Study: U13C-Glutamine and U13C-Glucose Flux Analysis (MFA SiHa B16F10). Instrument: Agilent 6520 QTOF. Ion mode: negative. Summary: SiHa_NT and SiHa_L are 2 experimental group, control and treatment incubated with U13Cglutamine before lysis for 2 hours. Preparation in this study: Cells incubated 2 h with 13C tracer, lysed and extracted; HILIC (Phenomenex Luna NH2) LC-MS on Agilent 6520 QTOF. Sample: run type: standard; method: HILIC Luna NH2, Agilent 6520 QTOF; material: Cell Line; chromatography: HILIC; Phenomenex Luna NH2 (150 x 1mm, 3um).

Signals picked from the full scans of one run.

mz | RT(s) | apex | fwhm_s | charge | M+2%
176.896 | 1404 | 2.1e3 | 12 | - | -
354.857 | 1407 | 2.0e3 | 251 | - | -
380.905 | 1408 | 3.5e3 | 330 | - | -
260.919 | 1408 | 2.2e3 | 99 | - | -
339.896 | 1411 | 2.5e3 | 125 | - | -
595.801 | 1411 | 2.1e3 | 58 | - | -
440.872 | 1412 | 1.0e4 | 356 | - | -
656.792 | 1412 | 5.1e3 | 348 | - | -
499.842 | 1412 | 3.6e3 | 342 | - | -
353.858 | 1412 | 2.4e3 | 56 | - | -
371.868 | 1415 | 2.4e3 | 319 | - | -
500.839 | 1417 | 7.6e3 | 359 | - | -
577.819 | 1419 | 6.1e3 | 351 | - | -
700.798 | 1419 | 2.5e3 | 310 | - | -
761.767 | 1419 | 1.9e3 | 305 | - | -
622.822 | 1420 | 2.8e3 | 266 | - | -
439.876 | 1421 | 5.0e3 | 329 | - | -
275.882 | 1421 | 1.8e3 | 87 | - | -
350.862 | 1423 | 2.0e3 | 29 | - | -
520.848 | 1424 | 4.2e3 | 344 | - | -
759.769 | 1424 | 1.9e3 | 294 | - | -
358.880 | 1424 | 1.8e3 | 267 | - | -
639.783 | 1426 | 2.6e3 | 343 | - | -
980.016 | 1427 | 2.1e5 | 5 | 1 | 4
805.984 | 1427 | 2.3e4 | 5 | 1 | -
1040.037 | 1427 | 9.7e3 | 5 | 1 | -
965.998 | 1427 | 4.5e3 | 11 | 1 | -
983.003 | 1427 | 2.4e3 | 10 | - | -
119.036 | 1428 | 2.8e4 | 6 | 1 | -
955.971 | 1428 | 1.6e4 | 10 | 1 | 35
705.990 | 1428 | 3.5e3 | 10 | - | -
880.023 | 1428 | 2.9e3 | 10 | - | -
1176.236 | 1428 | 2.0e3 | 15 | - | -
260.920 | 1431 | 2.5e3 | 128 | - | -
195.909 | 1431 | 1.8e3 | 13 | - | -
519.849 | 1433 | 5.8e3 | 355 | - | -
176.895 | 1433 | 1.9e3 | 26 | - | -
580.814 | 1435 | 4.5e3 | 348 | - | -
442.870 | 1438 | 3.0e3 | 337 | - | -
502.837 | 1438 | 2.5e3 | 257 | - | -
596.817 | 1439 | 3.5e3 | 182 | - | -
621.824 | 1439 | 2.1e3 | 148 | - | -
306.077 | 1441 | 1.9e3 | 202 | - | -
258.921 | 1444 | 1.5e4 | 367 | - | -
682.790 | 1444 | 3.6e3 | 299 | - | -
760.767 | 1444 | 3.3e3 | 320 | - | -
259.921 | 1444 | 3.0e3 | 94 | - | -
657.792 | 1444 | 2.7e3 | 360 | - | -
214.916 | 1444 | 2.6e3 | 26 | - | -
595.807 | 1445 | 2.0e3 | 15 | - | -
681.792 | 1446 | 2.3e3 | 312 | - | -
595.793 | 1447 | 1.9e3 | 10 | - | -
195.908 | 1447 | 1.9e3 | 10 | - | -
413.866 | 1450 | 3.9e3 | 9 | - | -
138.935 | 1454 | 2.0e3 | 182 | - | -
805.985 | 1455 | 1.7e4 | 9 | - | -
1040.038 | 1455 | 6.5e3 | 9 | 1 | 9
980.016 | 1458 | 1.6e5 | 9 | - | -
119.036 | 1458 | 2.4e4 | 8 | - | -
638.783 | 1458 | 4.5e3 | 365 | - | -
806.987 | 1458 | 3.7e3 | 9 | 1 | -
1001.918 | 1458 | 2.9e3 | 21 | - | -
597.819 | 1458 | 1.8e3 | 112 | - | -
194.936 | 1459 | 6.1e3 | 6 | - | -
176.924 | 1461 | 1.8e3 | 7 | - | -
254.906 | 1462 | 1.8e3 | 63 | - | -
371.866 | 1464 | 2.4e3 | 6 | - | -
194.911 | 1465 | 1.0e4 | 18 | - | -
955.970 | 1469 | 3.4e4 | 4 | 1 | 30
255.232 | 1469 | 4.1e3 | 4 | - | -
1176.235 | 1469 | 3.4e3 | 5 | 1 | -
283.265 | 1469 | 3.4e3 | 6 | - | -
120.039 | 1469 | 2.6e3 | 13 | - | -
640.782 | 1469 | 1.9e3 | 328 | 1 | -
501.839 | 1471 | 3.0e3 | 349 | - | -
196.906 | 1472 | 2.8e3 | 99 | 1 | -
339.899 | 1475 | 2.1e3 | 9 | - | -
441.872 | 1476 | 3.8e3 | 314 | - | -
312.899 | 1477 | 3.2e3 | 194 | - | -
478.838 | 1477 | 1.8e3 | 299 | - | -
195.909 | 1479 | 2.1e3 | 37 | - | -
955.972 | 1482 | 4.1e4 | 4 | 1 | 33
255.233 | 1482 | 6.1e3 | 8 | - | -
966.001 | 1482 | 6.1e3 | 5 | - | -
1176.238 | 1482 | 5.5e3 | 4 | 1 | -
283.264 | 1482 | 5.0e3 | 9 | - | -
983.000 | 1482 | 2.7e3 | 10 | 1 | -
595.799 | 1483 | 1.9e3 | 31 | - | -
194.911 | 1487 | 9.5e3 | 16 | - | -
517.852 | 1489 | 6.6e3 | 339 | - | -
395.869 | 1492 | 1.4e4 | 424 | - | -
578.816 | 1492 | 1.3e4 | 361 | - | -
560.806 | 1492 | 2.5e3 | 330 | - | -
595.792 | 1493 | 1.9e3 | 8 | - | -
413.861 | 1494 | 4.1e3 | 49 | - | -
416.873 | 1494 | 3.8e3 | 361 | - | -
579.816 | 1502 | 6.2e3 | 355 | - | -
176.895 | 1504 | 1.9e3 | 18 | - | -
194.912 | 1514 | 9.3e3 | 24 | - | -
339.897 | 1517 | 2.7e3 | 200 | - | -
552.818 | 1518 | 5.7e3 | 427 | - | -
595.799 | 1522 | 2.1e3 | 42 | - | -
413.856 | 1523 | 3.6e3 | 18 | - | -
253.020 | 1529 | 2.0e3 | 66 | - | -
194.908 | 1532 | 9.6e3 | 17 | 1 | -
254.906 | 1536 | 2.2e3 | 96 | - | -
595.796 | 1540 | 2.2e3 | 39 | - | -
474.842 | 1543 | 4.1e4 | 442 | - | -
194.912 | 1544 | 9.4e3 | 15 | - | -
476.840 | 1548 | 1.1e4 | 438 | - | -
196.907 | 1550 | 2.6e3 | 58 | - | -
138.936 | 1551 | 2.1e3 | 121 | - | -
734.769 | 1554 | 2.2e3 | 318 | - | -
260.918 | 1556 | 2.0e3 | 12 | - | -
458.830 | 1557 | 4.8e3 | 410 | - | -
535.809 | 1558 | 7.2e3 | 447 | - | -
397.865 | 1559 | 1.7e4 | 436 | - | -
554.817 | 1560 | 2.1e3 | 352 | - | -
475.842 | 1561 | 1.6e4 | 447 | - | -
398.863 | 1562 | 1.3e4 | 431 | - | -
194.937 | 1562 | 6.1e3 | 25 | - | -
272.883 | 1563 | 4.7e3 | 21 | 1 | -
456.832 | 1569 | 1.4e4 | 431 | - | -
534.809 | 1570 | 1.7e4 | 448 | - | -
536.807 | 1570 | 5.8e3 | 414 | - | -
594.776 | 1570 | 4.5e3 | 432 | - | -
455.835 | 1570 | 4.0e3 | 405 | - | -
195.909 | 1570 | 1.9e3 | 26 | - | -
399.863 | 1572 | 2.9e3 | 278 | - | -
194.907 | 1573 | 1.0e4 | 32 | - | -
457.832 | 1574 | 5.5e3 | 425 | - | -
553.819 | 1574 | 2.7e3 | 402 | - | -
477.840 | 1575 | 3.6e3 | 394 | - | -
630.794 | 1575 | 1.9e3 | 122 | - | -
551.816 | 1575 | 1.8e3 | 89 | - | -
214.918 | 1576 | 2.6e3 | 8 | - | -
533.812 | 1577 | 4.4e3 | 435 | - | -
596.814 | 1580 | 3.1e3 | 44 | - | -
612.786 | 1581 | 2.9e3 | 437 | - | -
260.920 | 1586 | 2.3e3 | 54 | - | -
439.876 | 1588 | 4.3e3 | 26 | - | -
254.906 | 1588 | 2.0e3 | 50 | - | -
350.862 | 1588 | 1.8e3 | 30 | - | -
473.846 | 1590 | 1.1e4 | 422 | - | -
318.888 | 1590 | 5.2e3 | 263 | - | -
595.796 | 1590 | 2.2e3 | 30 | - | -
257.925 | 1591 | 4.0e3 | 333 | - | -
196.904 | 1592 | 3.2e3 | 7 | - | -
195.908 | 1592 | 2.0e3 | 15 | - | -
275.882 | 1595 | 1.8e3 | 78 | - | -
415.875 | 1598 | 4.6e3 | 411 | - | -
335.902 | 1599 | 2.0e4 | 353 | - | -
537.807 | 1599 | 2.0e3 | 170 | - | -
176.895 | 1600 | 1.9e3 | 13 | - | -
396.865 | 1602 | 5.6e4 | 441 | - | -
414.874 | 1602 | 1.5e4 | 429 | - | -
336.899 | 1603 | 7.6e4 | 360 | 1 | -
412.825 | 1603 | 1.0e4 | 440 | - | -
195.912 | 1604 | 1.9e3 | 10 | - | -
431.835 | 1605 | 2.0e3 | 135 | - | -
338.897 | 1606 | 1.4e4 | 355 | - | -
293.891 | 1606 | 8.6e3 | 215 | - | -
186.974 | 1606 | 2.6e3 | 231 | - | -
172.958 | 1607 | 1.3e5 | 396 | - | -
259.921 | 1607 | 3.0e3 | 155 | - | -
176.897 | 1607 | 2.2e3 | 22 | - | -
432.833 | 1607 | 1.9e3 | 59 | 1 | -
173.958 | 1608 | 1.4e4 | 339 | - | -
352.858 | 1608 | 1.2e4 | 289 | - | -
194.911 | 1608 | 1.1e4 | 45 | - | -
430.835 | 1608 | 6.2e3 | 220 | - | -
354.857 | 1609 | 2.8e3 | 180 | 1 | -
550.769 | 1610 | 1.9e3 | 173 | - | -
292.892 | 1611 | 4.2e4 | 228 | - | -
353.858 | 1611 | 3.3e3 | 186 | - | -
196.906 | 1611 | 3.3e3 | 75 | - | -
310.902 | 1613 | 1.7e4 | 235 | 1 | 21
370.869 | 1613 | 1.3e4 | 197 | 1 | 27
490.802 | 1613 | 3.9e3 | 189 | - | -
312.986 | 1613 | 2.1e3 | 38 | - | -
136.937 | 1614 | 2.1e4 | 344 | - | -
156.946 | 1614 | 8.0e3 | 330 | - | -
294.890 | 1614 | 7.6e3 | 249 | 1 | -
234.922 | 1614 | 5.8e3 | 307 | - | -
154.948 | 1615 | 8.3e4 | 388 | - | -
232.925 | 1615 | 4.1e4 | 297 | - | -
233.925 | 1615 | 6.6e3 | 209 | - | -
137.937 | 1615 | 2.6e3 | 281 | - | -
214.915 | 1616 | 3.1e3 | 171 | - | -
174.956 | 1618 | 1.2e4 | 363 | - | -
285.048 | 1618 | 1.8e3 | 41 | - | -
155.947 | 1619 | 9.1e3 | 352 | - | -
473.289 | 1623 | 2.1e3 | 73 | - | -
449.290 | 1624 | 3.5e3 | 58 | 1 | -
293.176 | 1624 | 2.4e3 | 19 | - | -
268.156 | 1624 | 2.0e3 | 19 | - | -
416.269 | 1625 | 3.5e3 | 62 | - | -
312.987 | 1625 | 2.3e3 | 48 | - | -
432.264 | 1626 | 2.5e3 | 85 | - | -
304.170 | 1626 | 1.8e3 | 77 | - | -
